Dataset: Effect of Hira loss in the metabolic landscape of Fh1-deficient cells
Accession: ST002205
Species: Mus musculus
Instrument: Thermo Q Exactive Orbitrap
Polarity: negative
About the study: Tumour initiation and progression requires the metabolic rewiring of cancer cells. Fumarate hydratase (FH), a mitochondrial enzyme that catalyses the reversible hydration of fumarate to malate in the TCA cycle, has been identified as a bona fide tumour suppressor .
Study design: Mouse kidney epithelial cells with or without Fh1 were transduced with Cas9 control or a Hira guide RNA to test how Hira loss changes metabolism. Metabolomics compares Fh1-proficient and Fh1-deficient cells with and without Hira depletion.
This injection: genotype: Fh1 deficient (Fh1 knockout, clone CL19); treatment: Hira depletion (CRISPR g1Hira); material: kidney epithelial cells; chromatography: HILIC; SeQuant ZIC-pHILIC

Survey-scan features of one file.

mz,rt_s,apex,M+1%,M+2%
220.793,260,1.8e5,-,-
130.094,260,1.5e5,-,-
130.095,260,1.4e5,-,-
314.141,260,1.1e5,-,-
147.043,260,1.0e5,-,-
260.130,260,9.8e4,-,-
418.188,260,9.3e4,-,-
176.844,260,8.4e4,-,-
282.253,260,8.1e4,-,-
84.045,260,7.9e4,-,-
74.025,261,4.7e5,-,-
71.014,261,4.3e5,-,-
98.025,261,2.9e5,-,-
239.112,261,2.3e5,-,-
104.035,261,1.9e5,-,-
233.078,261,1.3e5,-,-
130.126,261,1.1e5,-,-
270.099,261,1.1e5,-,-
201.041,261,1.0e5,-,-
132.868,261,9.1e4,-,-
329.125,261,7.9e4,-,-
116.035,262,9.2e5,-,-
87.045,262,9.1e5,-,-
381.204,262,6.8e5,21,-
130.083,262,3.9e5,-,-
325.157,262,2.1e5,-,-
211.062,262,2.1e5,-,-
296.074,262,1.9e5,-,-
194.119,262,1.5e5,-,-
341.176,262,1.1e5,-,-
167.054,262,9.6e4,-,-
343.139,262,8.1e4,-,-
361.039,263,8.8e4,-,-
357.135,263,8.6e4,-,-
143.046,264,9.8e4,-,-
219.165,265,9.8e4,-,-
146.051,265,9.2e4,-,-
267.074,267,1.2e5,-,-
313.005,267,8.0e4,-,-
320.012,268,8.0e5,-,-
272.884,268,1.0e5,-,-
283.069,268,9.6e4,-,-
397.989,269,1.1e5,-,-
189.077,269,8.9e4,-,-
148.050,270,1.8e5,-,-
137.025,270,1.7e5,-,-
298.957,270,9.9e4,-,-
80.965,271,2.9e5,-,-
366.000,271,1.3e5,-,-
176.003,271,1.2e5,-,-
262.145,271,9.8e4,-,-
166.045,271,8.4e4,-,-
194.906,272,5.2e5,-,-
219.099,272,1.5e5,-,-
173.082,272,9.6e4,-,-
192.034,274,5.8e5,8,-
399.987,274,2.1e5,-,-
324.006,275,3.6e5,-,-
359.133,275,3.0e5,-,-
178.816,275,1.7e5,-,-
149.043,275,1.3e5,-,-
176.818,275,1.2e5,-,-
530.256,275,9.3e4,-,-
180.813,275,9.0e4,-,-
166.062,275,8.7e4,-,-
203.068,276,9.6e5,8,-
319.077,276,4.1e5,-,-
323.009,276,3.5e5,-,-
173.057,276,2.1e5,-,-
461.161,276,1.8e5,-,-
266.063,276,1.5e5,-,-
172.993,276,1.5e5,-,-
337.088,276,1.3e5,-,-
155.002,276,1.2e5,-,-
244.120,276,1.0e5,-,-
284.992,276,1.0e5,-,-
282.994,276,9.0e4,-,-
167.054,276,8.3e4,-,-
100.041,277,2.2e5,-,-
219.187,277,8.5e4,-,-
136.992,278,6.7e5,-,-
444.200,279,3.8e5,25,-
225.025,279,1.4e5,-,-
188.036,279,9.3e4,-,-
121.051,281,6.1e5,-,-
141.003,281,1.4e5,-,-
125.097,281,1.0e5,-,-
93.009,281,9.4e4,-,-
237.092,281,7.9e4,-,-
80.965,285,3.1e5,-,-
411.091,285,1.3e5,-,-
112.041,285,1.1e5,-,-
125.900,285,9.5e4,-,-
87.045,286,9.4e5,-,-
172.001,286,1.2e5,-,-
225.056,288,1.6e5,-,-
256.094,288,1.5e5,-,-
412.075,288,9.4e4,-,-
116.051,291,1.1e5,-,-
407.174,291,1.1e5,-,-
625.260,292,1.6e5,34,-
115.004,293,1.1e6,4,-
377.049,293,9.9e5,16,6
414.171,293,9.0e5,21,4
225.065,293,2.6e5,-,-
429.155,293,1.8e5,24,-
640.244,293,1.1e5,40,-
125.900,293,1.0e5,-,-
336.899,293,8.8e4,-,-
222.099,295,9.0e4,-,-
455.026,295,8.8e4,-,-
285.094,296,7.9e4,-,-
392.127,297,1.2e5,-,-
215.068,297,9.7e4,-,-
239.060,298,2.2e5,-,-
226.084,299,9.1e4,-,-
113.036,300,6.4e5,-,-
330.991,302,3.2e5,-,-
167.054,302,9.2e4,-,-
219.187,303,8.5e4,-,-
309.060,309,1.5e5,-,-
137.036,309,1.4e5,-,-
242.079,309,1.1e5,-,-
167.054,309,8.8e4,-,-
291.041,309,8.0e4,-,-
166.062,310,8.7e4,-,-
354.000,312,1.6e5,-,-
214.022,313,1.1e5,-,-
83.025,313,8.0e4,-,-
180.034,314,4.0e5,-,-
233.078,317,2.0e5,-,-
99.056,317,1.4e5,-,-
125.900,317,1.2e5,-,-
87.045,318,9.3e5,-,-
146.083,319,2.6e5,-,-
167.054,319,9.1e4,-,-
145.062,319,8.4e4,-,-
85.029,323,4.0e5,-,-
219.187,323,8.2e4,-,-
243.063,325,9.0e5,11,-
152.996,325,2.2e5,-,-
259.130,325,8.3e4,-,-
215.024,326,8.2e5,-,-
377.143,326,3.5e5,-,-
283.078,327,1.6e5,-,-
242.104,327,1.1e5,-,-
116.067,327,1.1e5,-,-
121.041,327,8.2e4,-,-
199.098,329,1.2e5,-,-
167.054,329,9.2e4,-,-
225.100,329,8.5e4,-,-
173.057,330,1.8e5,-,-
118.076,331,1.1e5,-,-
79.956,331,1.1e5,-,-
164.036,332,1.9e5,-,-
95.980,332,1.6e5,-,-
250.037,332,1.5e5,-,-
125.900,332,1.2e5,-,-
96.978,332,1.1e5,-,-
235.954,333,4.6e5,-,-
206.047,333,3.2e5,-,-
201.077,333,3.1e5,-,-
116.075,333,2.1e5,-,-
144.067,333,1.2e5,-,-
382.208,333,1.2e5,-,-
127.051,333,8.7e4,-,-
313.932,334,2.0e5,-,-
206.067,334,1.8e5,-,-
125.900,336,1.2e5,-,-
327.160,336,1.1e5,-,-
219.187,336,8.3e4,-,-
173.046,337,6.7e5,-,-
154.948,337,5.0e5,-,-
290.038,337,3.7e5,-,-
80.917,337,2.9e5,-,-
173.958,337,2.8e5,-,-
296.074,337,1.4e5,-,-
117.069,337,9.8e4,-,-
292.017,337,8.2e4,-,-
344.151,337,7.9e4,-,-
343.064,338,5.7e5,-,-
232.925,338,3.9e5,-,-
156.067,338,2.6e5,-,-
225.077,338,2.4e5,-,-
174.955,338,1.7e5,-,-
126.020,338,1.1e5,-,-
314.141,338,9.0e4,-,-
210.932,338,8.9e4,-,-
123.116,339,2.8e5,-,-
342.135,339,2.4e5,25,-
175.073,339,2.0e5,-,-
208.935,339,1.8e5,-,-
116.068,339,1.7e5,-,-
170.083,339,1.6e5,-,-
118.051,340,2.6e5,-,-
224.093,340,1.7e5,-,-
355.099,340,1.5e5,-,-
105.019,340,1.5e5,-,-
155.108,340,1.3e5,-,-
93.035,341,1.1e6,-,-
